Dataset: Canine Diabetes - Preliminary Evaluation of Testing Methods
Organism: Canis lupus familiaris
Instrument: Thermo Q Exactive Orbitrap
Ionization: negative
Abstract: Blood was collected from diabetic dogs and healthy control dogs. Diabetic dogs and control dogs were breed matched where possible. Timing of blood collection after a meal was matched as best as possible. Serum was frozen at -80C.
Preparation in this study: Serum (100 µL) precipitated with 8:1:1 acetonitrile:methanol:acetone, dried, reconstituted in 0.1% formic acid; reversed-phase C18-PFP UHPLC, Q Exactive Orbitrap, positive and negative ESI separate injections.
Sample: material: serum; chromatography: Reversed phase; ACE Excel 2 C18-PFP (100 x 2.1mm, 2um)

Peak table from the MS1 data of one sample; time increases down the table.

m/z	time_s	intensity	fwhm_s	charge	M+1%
602.5679	41	1.3e5	1	-	-
750.5047	41	1.3e5	1	-	-
636.5663	41	1.2e5	1	-	-
702.5117	41	1.2e5	2	-	-
546.6548	41	1.2e5	2	-	-
602.6145	41	1.2e5	2	-	-
176.8896	41	1.2e5	2	-	-
666.5431	41	1.2e5	2	-	-
635.5895	41	1.0e5	2	-	-
840.4839	41	9.8e4	2	-	-
468.6796	42	5.6e5	2	-	-
576.5654	42	5.3e5	3	-	-
350.7650	42	4.2e5	2	-	-
420.7498	42	3.5e5	2	-	-
528.6359	42	3.2e5	2	-	-
536.6666	42	2.8e5	2	-	-
472.6755	42	2.8e5	2	-	-
538.6656	42	2.7e5	2	-	-
488.7375	42	2.6e5	2	-	-
466.6830	42	2.2e5	2	-	-
606.6531	42	1.9e5	2	-	-
662.5712	42	1.8e5	2	-	-
654.5367	42	1.6e5	2	-	-
612.5994	42	1.6e5	1	1	62
622.5470	42	1.5e5	1	-	-
593.5855	42	1.5e5	2	-	-
646.5445	42	1.4e5	2	-	-
548.6932	42	1.3e5	2	-	-
523.6904	42	1.1e5	2	-	-
672.5540	42	1.1e5	1	-	-
582.5561	42	1.1e5	2	-	-
638.5628	42	9.7e4	1	-	-
304.8324	42	5.6e5	3	-	-
302.8349	42	5.3e5	2	-	-
236.8450	42	5.0e5	2	-	-
360.7939	42	3.7e5	2	-	-
604.6554	42	2.6e5	2	-	-
516.6548	42	2.5e5	2	-	-
364.7883	42	2.4e5	2	-	-
298.7977	42	2.2e5	2	-	-
306.8300	42	2.0e5	2	-	-
490.7343	42	1.9e5	1	-	-
418.7532	42	1.9e5	2	-	-
832.4506	42	1.7e5	2	-	-
163.9910	42	1.6e5	2	-	-
540.6616	42	1.5e5	2	-	-
199.0334	42	1.5e5	2	-	-
372.8198	42	1.4e5	2	-	-
617.6143	42	1.4e5	2	-	-
526.6828	42	1.2e5	2	-	-
164.9094	42	5.6e5	3	-	-
148.9042	42	4.1e5	1	-	-
480.7064	42	3.9e5	2	-	-
146.9064	42	3.6e5	1	-	-
244.8766	42	2.3e5	3	-	-
370.8226	42	1.8e5	2	-	-
430.7783	42	1.7e5	2	-	-
617.5523	42	1.2e5	2	-	-
300.7490	42	1.0e5	2	-	-
161.9939	42	5.0e5	2	-	-
191.9950	42	1.5e5	1	-	-
168.0778	42	6.6e5	1	-	-
85.0290	42	5.7e5	1	-	-
578.5630	42	5.4e5	2	-	-
100.0037	42	3.5e5	1	-	-
334.1258	42	3.3e5	1	-	-
568.5793	42	1.7e5	1	-	-
456.6536	42	1.6e5	3	-	-
522.6010	42	1.5e5	2	-	-
518.6067	43	6.4e5	1	-	-
460.6481	43	6.1e5	2	-	-
448.6680	43	5.9e5	1	-	-
146.9467	43	5.6e5	2	-	-
678.5056	43	5.6e5	1	-	-
798.4150	43	5.5e5	2	-	-
520.6045	43	5.3e5	1	-	-
458.6503	43	5.2e5	1	-	-
498.6382	43	5.1e5	1	-	-
616.5532	43	4.7e5	1	-	-
622.5420	43	4.4e5	1	-	-
810.3980	43	4.4e5	1	-	-
566.5816	43	4.0e5	1	-	-
812.3943	43	4.0e5	2	-	-
580.5597	43	3.9e5	2	-	-
574.5676	43	3.7e5	2	-	-
648.5282	43	3.7e5	2	-	-
556.5974	43	3.6e5	3	-	-
682.5019	43	3.6e5	1	-	-
808.3990	43	3.6e5	1	-	-
790.4276	43	3.5e5	3	-	-
404.6864	43	3.2e5	2	-	-
736.4642	43	2.9e5	1	-	-
176.0097	43	2.8e5	1	-	-
516.6091	43	2.8e5	2	-	-
734.4681	43	2.8e5	1	-	-
589.5708	43	2.6e5	1	-	-
346.7277	43	2.5e5	2	-	-
134.8655	43	2.5e5	1	-	-
636.5210	43	2.3e5	2	-	-
626.5364	43	2.3e5	1	-	-
800.4106	43	1.8e5	1	-	-
190.0384	43	1.8e5	1	-	-
634.5248	43	1.5e5	1	-	-
692.4836	43	1.3e5	1	-	-
342.7335	43	5.8e5	3	-	-
402.6894	43	5.6e5	1	-	-
140.8726	43	5.6e5	1	-	-
272.9921	43	5.5e5	1	-	-
344.7309	43	5.3e5	3	-	-
390.7092	43	5.1e5	1	-	-
400.6921	43	4.6e5	2	-	-
332.7509	43	3.8e5	3	-	-
462.6452	43	3.8e5	2	-	-
340.7367	43	3.7e5	2	-	-
680.5031	43	3.3e5	1	-	-
622.7434	43	3.1e5	1	-	-
398.6953	43	2.5e5	1	-	-
314.7487	43	2.3e5	1	-	-
132.8679	43	2.1e5	1	-	-
694.4787	43	1.9e5	1	-	-
224.8189	43	5.8e5	3	-	-
554.7660	43	5.7e5	1	-	-
552.7691	43	5.6e5	1	-	-
610.7282	43	4.2e5	1	-	-
274.9894	43	4.1e5	1	-	-
384.9539	43	4.0e5	1	-	-
241.9214	43	3.5e5	1	-	-
614.7226	43	3.3e5	1	-	-
670.6843	43	2.9e5	1	-	-
357.8387	43	2.9e5	1	-	-
355.8414	43	2.5e5	1	-	-
382.9566	43	2.4e5	1	-	-
386.9514	43	2.3e5	1	-	-
312.7506	43	2.3e5	1	-	-
415.7977	43	1.2e5	1	-	-
492.8133	43	6.2e5	1	-	-
357.1032	43	6.0e5	2	-	-
438.8497	43	5.8e5	1	-	-
330.9491	43	5.8e5	1	-	-
322.9317	43	5.7e5	1	-	-
332.9477	43	5.1e5	1	-	-
264.9726	43	4.8e5	1	-	-
254.0438	43	4.6e5	1	-	-
297.8835	43	4.3e5	1	-	-
231.0097	43	4.2e5	1	-	-
124.9244	43	4.1e5	1	-	-
380.8901	43	4.1e5	1	-	-
234.9990	43	4.0e5	1	-	-
233.0241	43	4.0e5	1	-	-
556.7637	43	3.6e5	1	-	-
126.0031	43	3.4e5	1	-	-
326.9949	43	3.4e5	1	-	-
170.8549	43	3.3e5	1	-	-
299.8798	43	3.3e5	1	-	-
498.8054	43	3.2e5	1	-	-
217.3613	43	2.9e5	2	-	-
233.0434	43	2.8e5	2	-	-
174.0167	43	2.8e5	1	-	-
170.9939	43	1.6e5	1	-	-
283.0009	43	5.7e5	2	-	-
211.0793	43	5.5e5	2	-	-
271.0083	43	5.3e5	1	-	-
328.9663	43	5.1e5	1	-	-
239.9248	43	5.0e5	1	-	-
146.9935	43	4.8e5	1	-	-
160.0380	43	4.8e5	3	-	-
289.0214	43	4.3e5	1	-	-
231.0637	43	3.7e5	1	-	-
111.0085	43	3.7e5	2	-	-
391.0661	43	3.4e5	1	-	-
250.9933	43	1.9e5	1	-	-
353.0721	43	1.7e5	1	-	-
375.0708	43	1.6e5	2	-	-
141.0193	44	5.4e5	3	-	-
127.0037	44	5.2e5	1	-	-
222.0338	44	3.8e5	3	-	-
400.9713	44	3.5e5	1	-	-
395.0774	44	1.8e5	2	-	-
99.0084	44	6.5e5	3	-	-
147.0659	44	5.0e5	1	-	-
343.0138	44	5.0e5	1	-	-
304.0703	44	2.8e5	2	-	-
219.0446	44	2.5e5	1	-	-
275.0537	44	5.3e5	3	-	-
73.0288	44	1.0e5	3	-	-
132.0301	44	4.8e5	1	-	-
357.0603	44	4.6e5	1	-	-
216.6937	44	4.1e5	2	-	-
150.0229	44	3.7e5	2	-	-
186.9885	44	3.6e5	1	-	-
146.0592	44	3.6e5	3	-	-
81.9778	44	1.7e5	4	-	-
167.0112	44	1.3e5	2	-	-
205.0522	44	5.8e5	2	-	-
365.0900	44	4.7e5	1	-	-
403.0813	44	1.9e5	2	-	-
115.0399	44	1.7e5	4	-	-
547.1691	44	6.2e5	1	-	-
555.1553	44	6.0e5	2	-	-
240.0331	44	4.6e5	1	-	-
554.1593	44	4.4e5	1	-	-
128.0354	44	4.2e5	1	-	-
204.9996	44	3.8e5	1	-	-
196.0146	44	3.3e5	2	-	-
162.0408	44	1.6e5	3	-	-
100.0163	45	5.2e5	3	-	-
247.0223	45	3.9e5	2	-	-
135.9932	45	1.6e5	3	-	-
79.9565	45	9.8e4	5	-	-
256.9661	45	4.7e5	2	-	-
381.0849	45	4.1e5	2	-	-
122.9854	45	1.6e5	2	-	-
156.8953	45	4.9e5	3	-	-
382.1040	45	4.4e5	2	-	-
449.0295	45	4.0e5	1	-	-
187.0376	45	3.6e5	2	-	-
410.0995	45	6.1e5	1	-	-
152.9959	45	5.8e5	2	-	-
205.0353	45	5.5e5	2	-	-
194.0390	45	5.2e5	3	-	-
447.0982	45	4.4e5	1	-	-
351.0740	45	3.5e5	2	-	-
447.0312	45	3.3e5	2	-	-
231.0094	45	2.7e5	1	-	-
118.0272	45	2.5e5	3	-	-
455.0859	45	1.5e5	1	-	-
168.8571	45	1.0e5	1	-	-
242.0787	45	4.6e5	2	-	-
294.0515	45	4.4e5	2	-	-
412.0993	45	3.6e5	2	-	-
352.0934	45	3.6e5	2	-	-
168.9812	45	2.6e5	1	-	-
409.0802	45	2.5e5	2	-	-
140.9862	45	2.3e5	2	-	-
146.8666	45	2.1e5	3	-	-
179.0121	45	1.5e5	1	-	-
157.0272	45	1.1e5	1	-	-
130.0510	45	1.1e5	2	-	-
126.9872	46	6.3e5	3	-	-
294.0692	46	4.6e5	2	-	-
262.9849	46	4.5e5	2	-	-
275.0217	46	3.1e5	1	-	-
138.9707	46	6.6e5	3	-	-
313.0420	46	2.1e5	2	-	-
130.0227	46	1.9e5	2	-	-
299.0701	46	1.7e5	1	-	-
126.9223	46	5.4e5	3	-	-
131.9985	46	4.4e5	1	-	-
94.9804	46	3.5e5	2	-	-
242.0519	46	3.2e5	2	-	-
187.1199	46	2.9e5	2	-	-
258.0559	46	2.8e5	3	-	-
185.0035	46	1.8e5	2	-	-
293.0316	46	1.6e5	1	-	-
297.0735	46	4.8e5	2	-	-
204.0041	46	3.2e5	2	-	-
302.0061	46	2.7e5	1	-	-
301.0031	46	1.9e5	2	-	-
457.1012	46	1.9e5	1	-	-
303.0020	46	1.7e5	1	-	-
256.0595	46	6.0e5	5	-	-
188.0249	46	4.3e5	1	-	-
90.9919	46	2.5e5	1	-	-
204.9794	46	2.4e5	1	-	-
205.0833	46	2.2e5	1	-	-
335.0233	46	2.2e5	2	-	-
309.0635	46	2.1e5	1	-	-
250.0936	46	1.8e5	2	-	-
144.8696	46	1.8e5	3	-	-
343.0901	46	1.6e5	2	-	-
414.2107	46	1.5e5	1	-	-
175.0851	46	5.9e5	2	-	-
292.0029	46	5.8e5	2	-	-
166.0346	46	4.3e5	2	-	-
354.1517	46	2.9e5	2	-	-
157.0618	46	2.8e5	1	-	-
187.0189	46	2.6e5	2	-	-
394.1163	46	1.9e5	1	-	-
182.9500	46	1.8e5	2	-	-
300.0088	46	1.7e5	2	-	-
175.0472	46	1.5e5	2	-	-
247.0405	46	1.5e5	2	-	-
263.0179	46	1.4e5	2	-	-
321.0626	46	1.4e5	1	-	-
222.7651	46	1.3e5	2	-	-
172.0729	47	5.2e5	2	-	-
116.0465	47	5.2e5	2	-	-
139.0070	47	5.1e5	2	-	-
221.9973	47	4.6e5	2	-	-
307.1149	47	4.3e5	3	1	14
429.1246	47	2.8e5	1	-	-
194.9857	47	2.6e5	2	-	-
300.0356	47	2.5e5	2	-	-
235.0622	47	2.1e5	1	-	-
339.0736	47	2.0e5	1	-	-
100.9877	47	1.3e5	1	-	-
421.0346	47	1.1e5	1	-	-
349.9616	47	1.1e5	1	-	-
278.0561	47	5.8e5	2	-	-
371.1655	47	4.4e5	1	-	-
218.0780	47	4.2e5	2	-	-
166.0179	47	3.1e5	2	-	-
285.9939	47	2.8e5	1	-	-
287.9911	47	2.4e5	1	-	-
248.0212	47	1.5e5	2	-	-
347.9636	47	1.4e5	2	-	-
255.0175	47	1.2e5	1	-	-
121.0505	47	1.1e5	3	-	-
283.9883	47	1.1e5	2	-	-
182.0128	47	1.0e5	1	-	-
180.8126	47	1.0e5	2	-	-
286.0658	47	6.4e5	1	-	-
333.0590	47	3.4e5	3	-	-
216.9540	47	2.7e5	2	-	-
294.0370	47	2.4e5	2	-	-
221.9506	47	2.3e5	2	-	-
277.9943	47	2.0e5	2	-	-
178.8153	47	1.7e5	3	-	-
294.0178	47	1.6e5	1	-	-
154.0203	47	1.4e5	1	-	-
272.0659	47	1.3e5	1	-	-
294.0007	47	1.0e5	2	-	-
310.1259	47	9.9e4	2	-	-
346.0915	47	9.9e4	1	-	-
306.9686	47	9.1e4	1	-	-
171.0414	47	8.6e4	3	-	-
242.0425	47	5.9e5	3	-	-
164.8360	47	5.6e5	3	-	-
71.0131	47	5.1e5	5	-	-
201.8021	47	5.1e5	2	-	-
201.9654	47	3.7e5	4	-	-
193.8155	47	2.3e5	2	-	-
247.0071	47	2.2e5	1	-	-
241.7576	47	1.7e5	1	-	-
162.0487	47	1.5e5	4	-	-
342.1039	47	1.3e5	2	-	-
158.8467	47	1.2e5	2	-	-
74.0242	47	1.1e5	2	-	-
196.8112	47	1.1e5	1	-	-
136.8774	47	5.0e5	2	-	-
379.0833	47	3.0e5	3	1	29
190.8962	47	2.2e5	2	-	-
244.0403	47	2.0e5	2	-	-
204.9053	47	1.2e5	1	-	-
125.0244	47	1.0e5	11	-	-
258.9234	47	9.4e4	1	-	-
280.1035	47	9.3e4	2	-	-
143.0462	47	8.7e4	2	-	-
260.0883	47	8.2e4	2	-	-
227.0661	47	7.4e4	1	-	-
313.0227	47	7.4e4	1	-	-
148.9437	48	5.3e5	5	-	-
266.9811	48	4.7e5	2	-	-
245.0428	48	4.0e5	6	-	-
238.9605	48	3.8e5	2	-	-
154.9189	48	3.1e5	8	-	-
271.0674	48	2.4e5	2	-	-
74.9613	48	1.5e5	5	-	-
293.0740	48	1.2e5	2	-	-
154.9282	48	9.9e4	2	-	-
237.0839	48	9.5e4	2	-	-
118.9518	48	7.9e4	7	-	-
202.0832	48	7.0e4	2	-	-
188.0313	48	4.7e5	2	-	-
296.0619	48	4.2e5	3	-	-
236.9623	48	3.6e5	2	-	-
332.1323	48	2.4e5	2	-	-
253.0490	48	2.3e5	3	-	-
166.0286	48	2.2e5	2	-	-
134.0127	48	2.0e5	2	-	-
335.0568	48	1.3e5	2	-	-
78.9854	48	8.9e4	2	-	-
90.0273	48	8.5e4	2	-	-
255.0035	48	7.6e4	2	-	-
76.9584	48	6.9e4	2	-	-
156.0293	48	2.8e5	2	-	-
431.1037	48	1.8e5	2	-	-
119.9471	48	1.6e5	3	-	-
485.1304	48	1.5e5	2	-	-
88.9667	48	1.3e5	2	-	-
250.9716	48	1.3e5	2	-	-
272.9537	48	1.2e5	2	-	-
368.0509	48	1.2e5	2	-	-
252.9691	48	1.0e5	2	-	-
194.0101	48	1.0e5	2	-	-
213.9848	48	3.3e5	3	-	-
102.0558	48	2.9e5	2	-	-
149.0092	48	2.6e5	6	-	-
132.8680	48	2.4e5	11	-	-
155.0214	48	2.1e5	2	-	-
351.0574	48	1.7e5	2	-	-
544.2506	48	1.6e5	2	-	-
427.1709	48	1.6e5	1	-	-
312.0893	48	1.4e5	1	-	-
283.1049	48	1.3e5	2	-	-
598.2679	48	9.1e4	1	-	-
370.0479	48	9.1e4	1	-	-
487.1280	48	9.0e4	1	-	-
274.9510	48	8.6e4	1	-	-
153.9981	48	8.5e4	2	-	-
